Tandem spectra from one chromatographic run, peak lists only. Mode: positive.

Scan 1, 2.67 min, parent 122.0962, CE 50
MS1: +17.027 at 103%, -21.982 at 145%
122.0966 | 100
86.9069 | 9
50.7324 | 7
50.1883 | 7

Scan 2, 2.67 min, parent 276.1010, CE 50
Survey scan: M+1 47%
244.0761 | 100
234.1874 | 57
146.1193 | 52
55.0309 | 54

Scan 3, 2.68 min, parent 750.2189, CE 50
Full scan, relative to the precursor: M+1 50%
614.1804 | 100
599.1449 | 7
558.1654 | 5
555.1672 | 79
496.1547 | 50
495.1463 | 42
481.1344 | 16
466.1057 | 8
312.2470 | 5
95.0823 | 7

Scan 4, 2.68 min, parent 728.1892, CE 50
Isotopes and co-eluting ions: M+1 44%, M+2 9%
656.1736 | 29
638.1640 | 25
594.1660 | 69
579.1453 | 29
550.1865 | 29
521.1382 | 100
498.1454 | 28
409.3100 | 22

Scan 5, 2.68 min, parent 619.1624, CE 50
560.1685 | 100
559.1672 | 12
558.1622 | 9
501.1505 | 92
500.1522 | 66
499.1488 | 51
498.1473 | 20
497.1324 | 5
486.1285 | 12
485.1257 | 14
484.1230 | 9
471.1108 | 5
316.2584 | 4
209.1033 | 4
167.1129 | 4
107.9987 | 4

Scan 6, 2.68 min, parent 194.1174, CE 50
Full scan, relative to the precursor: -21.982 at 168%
194.1178 | 66
135.0444 | 100
132.3754 | 33
120.6176 | 34
116.1557 | 30
58.2706 | 32
46.3048 | 29

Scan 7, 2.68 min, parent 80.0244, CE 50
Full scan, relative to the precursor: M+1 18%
80.0252 | 100
53.0382 | 19

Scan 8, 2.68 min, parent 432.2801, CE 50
228.4338 | 100
132.1870 | 71
64.5625 | 60
55.9989 | 87

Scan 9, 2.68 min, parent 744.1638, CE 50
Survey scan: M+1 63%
544.8932 | 100
279.1737 | 91
267.2806 | 100
245.1178 | 85
234.0422 | 100
142.8260 | 88
121.9686 | 95

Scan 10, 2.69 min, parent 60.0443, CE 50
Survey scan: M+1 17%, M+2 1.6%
60.0443 | 100
43.0178 | 36
42.0338 | 1

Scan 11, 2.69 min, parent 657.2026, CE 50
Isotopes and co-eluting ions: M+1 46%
460.0957 | 91
340.8836 | 96
195.8362 | 91
75.0401 | 100

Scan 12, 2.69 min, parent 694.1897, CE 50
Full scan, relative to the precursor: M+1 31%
616.1736 | 94
557.1612 | 100
498.1510 | 62
497.1446 | 70
226.1936 | 18
176.0799 | 18

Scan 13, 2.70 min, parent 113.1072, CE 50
113.1073 | 100
111.2894 | 10

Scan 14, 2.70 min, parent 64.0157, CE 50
55.3071 | 100
52.6588 | 73

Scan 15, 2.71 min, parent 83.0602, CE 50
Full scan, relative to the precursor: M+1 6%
83.0603 | 28
42.0338 | 100

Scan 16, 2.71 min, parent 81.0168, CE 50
81.0170 | 100
65.9933 | 31
63.0065 | 9
62.0240 | 6
60.9782 | 6

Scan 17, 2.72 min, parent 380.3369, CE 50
266.5192 | 83
96.1299 | 88
84.9815 | 86
75.6513 | 89
59.3184 | 100
56.4747 | 90

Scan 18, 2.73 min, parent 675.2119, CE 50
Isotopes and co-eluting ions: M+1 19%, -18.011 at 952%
605.3764 | 88
498.1456 | 88
398.4875 | 70
337.8597 | 79
328.0111 | 74
250.7854 | 100
143.0912 | 86

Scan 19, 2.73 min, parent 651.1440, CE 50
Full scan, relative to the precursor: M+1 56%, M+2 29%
651.1471 | 20
622.9535 | 18
615.1672 | 100
615.0600 | 17
587.6849 | 21
557.1667 | 74
556.1542 | 27
542.1428 | 32
541.1346 | 39
536.3653 | 18
498.1506 | 50
497.1425 | 50
483.1275 | 58
467.5304 | 21
467.0942 | 18
239.9524 | 17

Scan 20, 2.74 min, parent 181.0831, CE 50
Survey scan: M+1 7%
127.0463 | 26
94.8793 | 28
45.9133 | 31
45.0448 | 100

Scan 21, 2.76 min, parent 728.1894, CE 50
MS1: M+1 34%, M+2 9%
656.1729 | 24
638.1643 | 36
636.5914 | 10
612.1819 | 20
594.1660 | 65
521.1385 | 100
498.1516 | 29
410.9875 | 11

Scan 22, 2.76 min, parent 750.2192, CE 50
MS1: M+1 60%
744.6821 | 8
709.5914 | 8
614.1830 | 100
555.1652 | 68
497.1442 | 9
496.1533 | 66
495.1470 | 26

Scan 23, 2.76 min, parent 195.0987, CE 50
89.0600 | 41
53.9770 | 15
45.0334 | 100
44.9697 | 16

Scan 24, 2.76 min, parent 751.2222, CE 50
616.1747 | 65
615.1840 | 88
557.1646 | 44
556.1727 | 100
555.1655 | 39
534.0785 | 25
498.1469 | 48
497.1553 | 89
496.1512 | 52
486.9261 | 26
482.1237 | 29
362.7177 | 25
191.0958 | 28

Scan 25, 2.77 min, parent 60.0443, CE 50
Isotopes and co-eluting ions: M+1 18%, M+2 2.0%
60.0443 | 100
43.0178 | 38
42.0338 | 1

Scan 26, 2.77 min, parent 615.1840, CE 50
615.1841 | 100
557.1597 | 11
556.2828 | 3
556.1711 | 73
555.1666 | 5
542.1528 | 2
498.1504 | 13
497.2518 | 4
497.1563 | 71
496.1505 | 49
495.1436 | 9
483.1350 | 2
482.1344 | 13
481.1258 | 8
480.1105 | 2
468.1147 | 2
467.1132 | 4

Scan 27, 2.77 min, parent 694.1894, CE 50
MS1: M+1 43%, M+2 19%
616.1755 | 100
557.1670 | 67
498.1487 | 58
497.1409 | 35
201.7937 | 16

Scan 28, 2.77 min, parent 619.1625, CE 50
560.1689 | 100
559.1663 | 14
558.1657 | 13
501.1490 | 92
500.1518 | 78
499.1512 | 38
498.1441 | 23
486.1322 | 13
485.1255 | 15
484.1217 | 11
472.1146 | 5
470.1098 | 4
174.0236 | 4

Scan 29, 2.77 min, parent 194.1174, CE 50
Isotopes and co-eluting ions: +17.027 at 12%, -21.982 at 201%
194.1181 | 88
135.0441 | 100
90.5328 | 43
71.8549 | 38

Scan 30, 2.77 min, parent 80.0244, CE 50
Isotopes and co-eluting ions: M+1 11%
80.0250 | 100
62.0141 | 18

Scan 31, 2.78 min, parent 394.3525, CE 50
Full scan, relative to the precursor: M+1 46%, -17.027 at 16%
349.9234 | 92
134.0972 | 100
87.0809 | 78

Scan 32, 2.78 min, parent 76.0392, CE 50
76.0391 | 100
71.0321 | 18

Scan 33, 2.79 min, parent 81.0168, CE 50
81.0169 | 100
65.9936 | 22
63.0063 | 8
54.0339 | 7

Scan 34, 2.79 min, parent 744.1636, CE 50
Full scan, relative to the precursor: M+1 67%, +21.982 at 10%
252.0397 | 72
140.1240 | 100
127.9055 | 72
83.6414 | 82

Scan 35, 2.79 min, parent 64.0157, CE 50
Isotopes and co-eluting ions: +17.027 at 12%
61.7389 | 99
52.5377 | 100
45.7027 | 87
45.3233 | 93

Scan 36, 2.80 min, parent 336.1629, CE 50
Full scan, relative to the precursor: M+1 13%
134.5906 | 90
105.0069 | 91
100.5503 | 100
94.3462 | 87
85.2025 | 95
58.1096 | 84
51.2777 | 90

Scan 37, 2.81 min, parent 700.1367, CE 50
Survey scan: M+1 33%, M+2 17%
257.0609 | 91
121.8776 | 100
100.6544 | 87

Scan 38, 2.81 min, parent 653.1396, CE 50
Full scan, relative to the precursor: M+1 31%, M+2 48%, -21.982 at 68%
630.2830 | 22
619.1684 | 56
616.1683 | 33
606.8666 | 21
560.1514 | 53
559.1453 | 28
558.1594 | 28
557.4184 | 22
501.1320 | 100
500.1277 | 30
498.1443 | 33
485.1104 | 23
483.1301 | 31
353.3329 | 20
274.2653 | 21
73.0583 | 19

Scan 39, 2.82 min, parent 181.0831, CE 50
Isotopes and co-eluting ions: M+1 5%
99.4298 | 97
87.4056 | 81
86.7206 | 100
50.6623 | 79

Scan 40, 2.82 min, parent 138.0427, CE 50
120.0390 | 88
114.9719 | 41
111.0386 | 100
110.0354 | 33
95.0434 | 62
55.9345 | 69
51.0814 | 29

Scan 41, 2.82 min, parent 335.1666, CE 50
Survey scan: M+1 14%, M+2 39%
328.8484 | 65
253.8178 | 57
242.1640 | 60
241.2391 | 62
196.9561 | 100
193.1108 | 65
177.8125 | 61
177.0863 | 62
156.0143 | 58
155.9747 | 68
133.0255 | 71
124.1447 | 64
120.1175 | 60
119.8857 | 61
114.9740 | 79
112.0746 | 81
109.9024 | 69
104.9553 | 68
85.9971 | 64
84.8686 | 72
61.9527 | 63
57.0771 | 57

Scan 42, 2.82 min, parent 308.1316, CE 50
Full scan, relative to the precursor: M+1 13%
216.1724 | 41
201.0743 | 48
181.1655 | 41
175.1151 | 41
145.0478 | 100
107.0115 | 35
101.0404 | 87

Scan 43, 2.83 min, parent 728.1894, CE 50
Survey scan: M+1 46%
656.1721 | 22
638.1617 | 19
612.1857 | 14
594.1700 | 61
579.1420 | 15
521.1389 | 100
498.1540 | 23
484.1392 | 10
397.8594 | 9
259.9933 | 8
235.0193 | 8

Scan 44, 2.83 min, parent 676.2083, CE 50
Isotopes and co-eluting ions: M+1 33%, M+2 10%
659.8025 | 25
616.1791 | 100
610.4290 | 24
557.1685 | 83
498.1511 | 57
497.1397 | 35
483.1225 | 25
174.0371 | 28
151.9414 | 25
73.9364 | 22

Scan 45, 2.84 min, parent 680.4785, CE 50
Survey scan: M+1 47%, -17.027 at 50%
304.6783 | 79
290.1315 | 88
272.8466 | 87
163.9325 | 100
90.0067 | 87

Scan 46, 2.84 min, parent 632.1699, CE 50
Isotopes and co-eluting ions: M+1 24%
632.1729 | 100
603.1782 | 25
544.1564 | 23
485.1417 | 34
471.1248 | 24
467.3180 | 19
192.2227 | 18

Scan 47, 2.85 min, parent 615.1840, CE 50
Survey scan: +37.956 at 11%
615.1833 | 100
557.1656 | 13
556.2805 | 2
556.1705 | 68
555.1663 | 4
498.1490 | 12
497.1564 | 72
496.1516 | 48
495.1449 | 10
494.1365 | 3
483.1268 | 5
482.1349 | 16
481.1245 | 11
480.1219 | 4
468.1132 | 3
467.1082 | 5
466.1037 | 3
383.2700 | 2
339.0623 | 2
301.7327 | 2
146.8369 | 2

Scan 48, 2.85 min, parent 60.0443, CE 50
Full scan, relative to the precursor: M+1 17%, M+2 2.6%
60.0443 | 100
43.0178 | 36
42.0338 | 1

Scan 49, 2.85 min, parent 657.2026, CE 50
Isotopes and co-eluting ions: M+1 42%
616.1805 | 100
459.0992 | 71
376.4110 | 68
367.1381 | 91
156.1946 | 64
124.1145 | 63

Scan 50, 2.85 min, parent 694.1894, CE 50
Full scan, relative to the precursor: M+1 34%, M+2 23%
616.1747 | 100
557.1650 | 68
498.1516 | 48
497.1475 | 40
483.1245 | 17
460.9266 | 13
411.2125 | 14
401.2783 | 14
161.0716 | 13
72.9733 | 15

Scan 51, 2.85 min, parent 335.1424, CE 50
227.0951 | 98
127.8302 | 100
110.8426 | 95

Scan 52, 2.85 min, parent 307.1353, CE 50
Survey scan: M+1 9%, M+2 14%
147.7829 | 39
144.0505 | 100
107.2818 | 35
99.8203 | 40
96.1267 | 41
62.9069 | 37
51.2987 | 50

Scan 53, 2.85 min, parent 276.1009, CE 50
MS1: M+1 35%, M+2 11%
169.6385 | 53
137.7689 | 59
93.2268 | 54
85.0284 | 100
59.9463 | 57
55.6690 | 54

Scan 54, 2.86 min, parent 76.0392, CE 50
76.0394 | 100
54.7441 | 22

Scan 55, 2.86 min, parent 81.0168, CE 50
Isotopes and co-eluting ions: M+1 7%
81.0170 | 100
65.9935 | 26
63.0065 | 15
50.8961 | 7
43.9561 | 6

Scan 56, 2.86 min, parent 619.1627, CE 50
560.1677 | 100
559.1689 | 13
558.1689 | 12
501.1515 | 92
500.1524 | 75
499.1501 | 45
498.1454 | 19
486.1310 | 11
485.1241 | 13
484.1215 | 10
483.1186 | 5
471.1060 | 5
457.1100 | 5
171.0208 | 5

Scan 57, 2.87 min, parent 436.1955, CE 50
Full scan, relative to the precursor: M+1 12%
156.8083 | 89
142.5947 | 80
113.2767 | 87
99.4769 | 81
94.3443 | 79
92.8968 | 86
89.3015 | 88
88.5707 | 88
75.0744 | 89
54.1309 | 100

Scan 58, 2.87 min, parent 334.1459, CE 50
318.1042 | 63
107.0664 | 71
92.0586 | 80
91.0540 | 100
58.0651 | 67

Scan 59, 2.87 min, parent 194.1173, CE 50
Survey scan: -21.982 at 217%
194.1168 | 44
135.0444 | 100
114.7620 | 24
58.4169 | 25

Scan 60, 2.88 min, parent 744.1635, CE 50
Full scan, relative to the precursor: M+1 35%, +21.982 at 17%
666.6698 | 75
543.4982 | 85
336.8188 | 100
232.1225 | 70
198.1861 | 80
93.1230 | 68

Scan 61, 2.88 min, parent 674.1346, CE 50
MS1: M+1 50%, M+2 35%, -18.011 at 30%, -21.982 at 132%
616.1793 | 100
594.1632 | 22
557.1646 | 50
521.1392 | 46
498.1513 | 52
497.1470 | 37
454.7482 | 21
214.9457 | 19

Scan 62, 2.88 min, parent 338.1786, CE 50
308.8607 | 100
224.0411 | 74
171.7963 | 76
58.9013 | 73

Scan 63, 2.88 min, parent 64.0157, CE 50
58.1342 | 100
40.5520 | 88

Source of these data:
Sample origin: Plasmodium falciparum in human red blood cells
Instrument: Thermo Orbitrap Exploris 240
Material: red blood cells
Health: infected
Strain: PfD7-GFP
Time: 12 h
Treatment: vehicle (DMSO)
Sample: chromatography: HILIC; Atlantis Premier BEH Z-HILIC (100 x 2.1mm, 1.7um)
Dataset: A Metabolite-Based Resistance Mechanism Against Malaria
